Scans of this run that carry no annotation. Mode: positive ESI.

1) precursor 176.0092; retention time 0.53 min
peak_mz|Relative
86.0049|172
86.9897|42
95.0092|1000
95.9997|88
96.9970|29
97.9946|28
102.9531|38
104.0143|637
105.0017|38
107.9903|38
108.0076|67
108.9974|24
109.9901|26
116.0049|258
118.0014|27
120.9569|33
125.0110|141
146.0092|58

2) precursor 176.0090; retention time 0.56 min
peak_mz|Relative
76.9983|73
79.0197|35
86.0027|311
86.0635|29
86.9939|92
95.0091|1000
96.0002|272
96.0718|48
99.0043|29
102.9512|84
104.0147|533
105.0160|50
106.9990|89
108.9936|29
116.0063|278
125.0098|61
128.0019|53
146.0073|280

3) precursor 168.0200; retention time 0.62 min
peak_mz|Relative
86.0041|112
87.0260|177
88.0101|151
90.0057|165
91.9871|109
96.0142|112
100.0023|1000
101.0032|331
101.9981|619
103.0009|290
108.0154|300
109.0068|184
111.0021|201
112.0013|219
138.0017|108
138.0203|185
138.9954|167
139.9971|168

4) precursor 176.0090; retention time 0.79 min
peak_mz|Relative
69.9870|58
76.9980|43
77.0168|37
77.9904|44
86.0040|270
86.0653|58
94.9878|38
95.0082|1000
96.0052|69
99.0926|36
104.0134|545
105.0141|92
107.0022|72
108.9935|67
116.0066|231
120.9593|48
125.0149|55
146.0052|75

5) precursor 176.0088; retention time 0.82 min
peak_mz|Relative
74.9696|38
76.9953|70
86.0026|295
86.9926|90
89.9810|73
92.9349|34
95.0088|1000
95.0496|44
95.9999|83
97.0023|62
97.9978|34
104.0123|531
108.0091|66
116.0058|504
120.0013|69
122.9267|62
125.0129|78
146.0063|159

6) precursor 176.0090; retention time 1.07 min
peak_mz|Relative
76.9970|52
77.9870|37
85.9897|54
86.0046|249
95.0089|1000
95.1063|38
96.0007|184
102.9309|37
104.0140|492
106.9861|40
110.0143|45
116.0043|483
118.9870|72
125.0135|91
126.0091|66
137.0050|50
138.1359|40
146.0036|133

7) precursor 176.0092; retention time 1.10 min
peak_mz|Relative
72.9936|39
78.9936|11
86.0043|172
86.9815|24
86.9952|36
94.9433|37
95.0088|1000
95.0533|25
95.1326|26
96.0054|40
104.0132|321
107.9887|21
108.0106|28
108.9914|32
116.0052|301
125.0110|187
146.0070|112
172.9299|12

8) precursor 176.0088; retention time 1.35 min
peak_mz|Relative
71.0073|36
77.9895|91
86.0040|275
87.9960|42
94.9540|45
95.0084|1000
95.0847|28
96.0029|140
99.0065|99
102.8687|17
103.9974|124
104.0141|778
110.0740|16
115.9650|39
116.0044|333
125.0098|163
129.0071|41
146.0063|216

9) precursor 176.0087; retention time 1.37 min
peak_mz|Relative
78.9934|25
86.0021|174
86.9876|88
87.9986|44
94.8995|26
95.0096|1000
96.0076|69
97.0020|43
99.9893|37
104.0141|264
105.0084|45
106.0109|31
107.0009|31
109.0235|39
114.0205|29
116.0040|207
136.9982|39
146.0047|27

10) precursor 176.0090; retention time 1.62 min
peak_mz|Relative
74.0050|55
76.9973|40
78.9958|81
86.0061|193
86.9923|40
95.0090|1000
95.9999|115
103.9769|36
104.0138|364
107.0036|46
116.0044|108
116.1379|46
118.0008|60
125.0005|43
137.0179|52
146.0055|200
152.9662|45
152.9866|68

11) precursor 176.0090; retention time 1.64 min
peak_mz|Relative
77.9902|33
79.0219|109
79.9569|16
86.0036|444
86.9900|62
95.0090|1000
100.9824|117
103.9289|40
104.0140|672
105.0135|31
107.0016|43
116.0068|164
117.0030|80
125.0085|165
129.0083|50
152.9892|38

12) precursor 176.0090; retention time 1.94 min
peak_mz|Relative
79.0203|37
86.0029|393
86.0285|40
86.9969|78
89.9990|37
95.0088|1000
96.0039|166
98.0011|49
104.0120|687
105.0026|45
113.0207|47
116.0051|359
117.9894|41
118.9909|46
125.0097|68
134.0159|64
147.0083|34
171.0025|31

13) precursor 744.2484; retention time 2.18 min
peak_mz|Relative
295.0592|373
296.0619|68
321.0750|47
325.0688|1000
326.0726|186
349.0682|260
350.0733|46
379.0759|41
391.0793|88
409.0884|190
410.0942|44
427.0985|221
428.1007|42
445.1127|160
457.1133|54
577.1530|662
578.1597|150
744.2505|65

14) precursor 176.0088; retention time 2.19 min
peak_mz|Relative
77.9851|31
86.0037|394
86.0372|27
86.9899|112
87.0091|32
95.0093|1000
95.9975|83
97.0034|34
104.0146|540
107.0051|48
113.0266|30
116.0055|288
117.0015|34
125.0103|225
125.1542|23
129.0077|27
146.0063|71
170.9983|33

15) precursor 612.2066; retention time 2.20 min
peak_mz|Relative
150.0916|108
295.0591|1000
296.0623|154
309.0689|55
321.0743|66
325.0714|609
326.0762|68
335.0923|88
349.0708|258
363.0892|58
379.0838|129
391.0782|226
409.0919|350
427.1019|621
428.1082|111
445.1119|408
446.1075|67
612.2087|58

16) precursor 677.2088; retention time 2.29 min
peak_mz|Relative
127.0401|10
201.0171|66
202.0237|33
203.0329|367
204.0370|42
215.0347|16
287.0908|193
288.0927|18
305.1013|1000
306.1036|154
467.1533|34

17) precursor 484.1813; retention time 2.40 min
peak_mz|Relative
85.0273|26
119.0462|18
127.0375|26
131.0461|17
145.0196|16
145.0508|15
147.0432|65
159.0457|20
201.0196|77
202.0249|99
203.0331|669
204.0342|61
215.0307|39
287.0901|317
288.0890|17
305.1006|1000
306.1048|90
335.1378|14

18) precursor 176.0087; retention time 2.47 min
peak_mz|Relative
70.9823|26
76.9978|62
77.9871|25
86.0043|163
86.9938|114
92.9902|27
95.0084|1000
95.0877|25
95.9991|169
97.0083|32
98.0684|27
103.9929|52
104.0142|729
105.0130|25
108.0101|32
116.0053|226
125.0077|75
146.0047|49

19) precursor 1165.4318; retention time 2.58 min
peak_mz|Relative
105.0676|64
121.0998|83
133.1006|273
151.0383|254
151.1110|233
165.0539|1000
166.0584|152
183.0659|93
225.0717|90
287.0533|186
301.1466|77
343.1533|133
375.1831|119
379.0282|74
567.2250|76
599.2509|164
629.0586|99
823.3113|64

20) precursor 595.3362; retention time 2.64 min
peak_mz|Relative
144.0433|105
169.0862|61
177.0556|70
178.0910|159
179.0882|68
248.1332|59
248.1614|85
277.0396|58
287.0558|133
295.1433|156
296.1459|69
321.1117|56
339.1429|101
349.1848|83
391.2050|396
392.2157|59
409.2085|452
595.3395|1000

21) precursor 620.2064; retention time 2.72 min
peak_mz|Relative
93.0705|327
105.0677|619
107.0865|243
133.0909|219
151.0359|293
165.0554|638
262.0534|202
285.0307|213
286.0213|275
297.0910|191
299.0400|377
310.0725|182
328.1107|298
337.1117|1000
338.1095|232
418.1392|366
449.1469|415
458.1504|697

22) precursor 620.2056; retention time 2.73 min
peak_mz|Relative
105.0681|128
107.0831|218
151.0403|198
165.0518|523
225.0019|158
241.0375|148
243.0144|206
249.0101|149
261.0390|125
267.0163|152
285.0291|240
299.0431|376
321.0978|198
328.1125|135
337.1097|1000
418.1407|135
449.1528|183
458.6529|266

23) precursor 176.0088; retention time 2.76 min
peak_mz|Relative
76.9990|83
77.9878|53
86.0033|498
86.0492|36
86.9949|105
94.9631|28
95.0095|1000
96.0043|82
104.0128|618
105.0145|84
108.0108|33
109.9893|27
113.0193|27
115.9762|28
116.0065|249
119.9124|35
125.0090|84
146.0070|80

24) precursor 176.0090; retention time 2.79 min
peak_mz|Relative
76.9987|92
77.9842|34
86.0021|220
86.9931|42
87.9961|39
89.9898|29
95.0091|1000
95.0372|22
96.0040|78
102.9516|20
103.9918|22
104.0139|370
105.0118|77
107.0233|24
116.0051|168
118.9897|83
125.0112|145
146.0065|123

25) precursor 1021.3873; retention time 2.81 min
peak_mz|Relative
93.0689|57
107.0845|89
121.1000|109
133.1004|486
139.0386|208
151.0389|271
151.1109|395
152.1139|56
165.0538|1000
183.0661|94
193.0484|138
211.0561|100
225.0746|431
226.0800|82
343.1510|81
361.1635|121
375.1771|83
585.2345|68

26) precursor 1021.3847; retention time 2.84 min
peak_mz|Relative
107.0858|94
121.0997|87
133.1005|356
139.0390|200
151.0387|352
151.1112|335
165.0536|1000
166.0591|67
183.0627|109
193.0484|62
211.0603|61
225.0751|350
343.1511|119
361.1637|255
362.1691|69
375.1804|112
599.2466|113
617.2619|74

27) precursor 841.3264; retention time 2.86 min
peak_mz|Relative
105.0686|45
107.0842|69
121.1029|78
133.0991|213
134.1046|40
139.0377|130
140.0400|31
149.0922|31
151.0392|134
151.1118|125
152.0401|33
165.0534|1000
166.0573|85
183.0659|101
211.0587|37
225.0738|175
343.1511|42
361.1625|91

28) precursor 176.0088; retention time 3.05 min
peak_mz|Relative
76.9979|42
77.9877|48
79.0208|21
86.0027|260
86.9911|84
87.0069|32
95.0084|1000
95.9984|128
104.0138|505
104.9987|21
108.8656|19
109.9885|24
116.0060|190
116.1199|20
125.0188|21
146.0036|53
146.0620|19
156.9830|30

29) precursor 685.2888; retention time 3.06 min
peak_mz|Relative
79.0202|51
81.0326|35
85.0265|53
94.0750|37
119.0506|40
129.0490|137
135.1186|156
147.0428|1000
148.0454|65
159.1214|31
165.0463|43
202.0019|31
281.1517|37
281.1753|49
285.0493|47
288.0517|33
309.0970|169
531.0735|50

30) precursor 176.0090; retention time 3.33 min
peak_mz|Relative
77.0014|87
77.9885|47
86.0035|215
86.9945|160
87.9978|50
95.0097|1000
95.0812|40
96.0003|140
96.9641|34
103.9858|25
104.0127|467
105.0109|69
107.0001|80
116.0070|121
125.0095|106
129.0108|33
136.9591|36
155.0118|34

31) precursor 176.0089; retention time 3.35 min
peak_mz|Relative
76.9984|53
77.9885|92
84.9152|50
86.0034|388
86.0361|50
86.9935|106
95.0090|1000
95.9980|130
99.9593|35
104.0134|636
108.0084|62
116.0053|340
120.0027|36
120.9646|33
125.0112|231
137.0106|32
146.0077|186
147.0110|53

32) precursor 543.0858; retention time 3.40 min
peak_mz|Relative
205.1959|54
281.0443|121
283.0615|117
299.0595|287
301.0301|59
301.0745|416
317.0690|1000
318.0757|230
319.0873|251
327.0556|90
331.0553|60
333.0653|114
345.0648|212
346.0782|60
361.0797|140
379.0922|135
387.0598|548
405.0693|542

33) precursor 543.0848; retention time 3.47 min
peak_mz|Relative
299.0581|49
301.0759|81
302.0468|48
309.0434|102
317.0689|188
319.0847|67
327.0531|463
328.0606|56
330.0408|48
345.0651|1000
346.0666|165
363.0737|233
387.0565|110
405.0687|692
406.0736|89
423.0774|442
424.0818|59
465.0716|57

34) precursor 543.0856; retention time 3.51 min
peak_mz|Relative
205.1928|37
299.0568|48
301.0757|99
302.0463|47
309.0396|79
317.0672|204
318.0738|48
327.0538|357
328.0584|54
330.0396|42
345.0233|42
345.0653|1000
346.0659|113
363.0753|166
387.0593|93
405.0701|679
406.0712|54
423.0787|423

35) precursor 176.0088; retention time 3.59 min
peak_mz|Relative
72.9892|21
76.9993|65
85.9779|30
86.0038|172
86.9907|112
87.9294|24
87.9972|31
95.0083|1000
95.9978|51
97.0043|34
104.0145|299
107.9899|18
116.0049|128
116.0739|34
117.0055|31
124.8975|17
124.9744|30
125.0103|79

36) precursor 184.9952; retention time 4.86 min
peak_mz|Relative
92.9470|118
109.9326|103
110.9591|104
115.9853|121
122.9216|114
122.9417|95
123.9544|92
136.9204|125
141.9244|104
153.9571|1000
154.9279|122
154.9659|117
155.9561|257
156.9466|260
162.9726|92
166.9410|585
169.9144|163
178.9346|115

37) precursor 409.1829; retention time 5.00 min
peak_mz|Relative
76.9523|22
89.0417|33
105.9758|18
116.0525|427
118.0381|14
118.0693|17
128.1435|23
130.0612|14
152.9522|18
172.1154|1000
173.1130|30
204.0868|520
205.0898|120
206.0774|14
308.0282|19
361.0136|20

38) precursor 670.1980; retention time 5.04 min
peak_mz|Relative
116.0526|165
128.1416|83
140.1412|29
172.1150|113
205.0032|70
219.0226|37
229.0410|38
232.0256|22
279.0370|57
280.0383|49
281.0392|26
354.7520|25
464.1113|73
465.1168|123
466.0206|26
466.1113|1000
467.1118|200
468.1090|227

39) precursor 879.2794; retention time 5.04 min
peak_mz|Relative
116.0529|206
117.0573|12
128.1437|54
172.1157|387
173.1204|31
204.0933|17
286.0341|46
471.0292|27
471.1069|1000
472.1080|183
473.1056|221

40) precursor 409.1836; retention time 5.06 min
peak_mz|Relative
72.0796|28
76.9469|27
86.0925|49
89.0193|60
89.0419|51
106.9104|73
116.0531|331
148.0218|53
160.0808|50
162.0413|67
172.1154|1000
204.0867|450
205.0850|52
330.2791|41

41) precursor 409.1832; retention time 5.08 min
peak_mz|Relative
72.0645|40
86.0956|69
89.0418|51
116.0535|536
128.1459|71
148.0268|70
152.9507|73
162.0426|48
172.0694|44
172.1145|1000
173.1205|58
204.0596|69
204.0866|957
236.0650|59

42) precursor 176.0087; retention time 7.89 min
peak_mz|Relative
76.9966|54
77.9903|98
86.0042|249
86.9936|107
87.9946|18
95.0095|1000
95.0956|22
96.0014|130
97.0066|20
104.0145|525
105.0136|32
107.0010|61
109.9881|36
116.0060|382
118.9928|21
125.0103|125
146.0072|120
156.9881|18

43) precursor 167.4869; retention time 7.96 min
peak_mz|Relative
87.0219|178
88.0074|162
92.9941|231
99.9776|149
100.0013|359
100.9877|284
101.0015|524
101.9979|1000
102.9966|148
108.0167|741
110.0090|352
120.9798|465
138.0184|175
138.9947|273
148.8910|146
148.9093|182
155.0190|162
160.9449|144

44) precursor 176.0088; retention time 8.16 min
peak_mz|Relative
76.9771|37
76.9991|125
77.9887|66
78.9856|31
86.0035|217
86.9944|117
87.0505|36
95.0090|1000
95.9998|152
96.0097|146
104.0140|664
105.0009|51
106.9962|32
109.9867|29
116.0042|226
125.0119|125
126.0123|37
146.0056|109

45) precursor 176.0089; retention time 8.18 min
peak_mz|Relative
76.9955|43
77.9801|24
79.9647|32
85.9275|27
86.0040|97
86.9915|154
92.9894|26
95.0086|1000
95.1159|38
96.0078|65
96.1096|26
104.0136|395
108.0083|26
110.0976|28
116.0070|192
118.0005|23
129.0111|29
146.0059|42

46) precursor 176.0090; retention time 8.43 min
peak_mz|Relative
77.9887|42
79.0203|49
86.0048|393
86.9933|133
94.9704|44
95.0086|822
95.9957|46
99.0039|81
102.9592|41
103.9844|51
104.0137|1000
107.0012|81
108.9802|35
109.0254|62
116.0059|314
125.0104|163
129.0153|70
146.0073|36

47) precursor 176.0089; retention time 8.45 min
peak_mz|Relative
83.0525|33
86.0033|220
86.1201|23
86.9960|162
87.9959|30
95.0081|1000
95.9836|25
96.0074|135
102.9527|52
104.0142|410
105.0118|25
107.9915|45
116.0063|164
117.0050|67
125.0114|91
137.0064|33
137.9346|30
146.0027|41

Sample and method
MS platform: Maxis II HD Bruker q-TOF
Study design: A spectral library of natural product standards from the NIH NGC collection, analysed by untargeted LC-MS/MS in positive ionization mode. Each run is a pooled well of pure compounds from a 96-well plate, so there are no experimental groups to compare.
Run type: standard
Material: 2-hydroxy-4-methoxy-6-[(E)-2-phenylethenyl]benzoic acid
Project: NIH NGC Natural Products 2406 Standards analyzed by untargeted LC-MS/MS in positive ionization mode - part 1
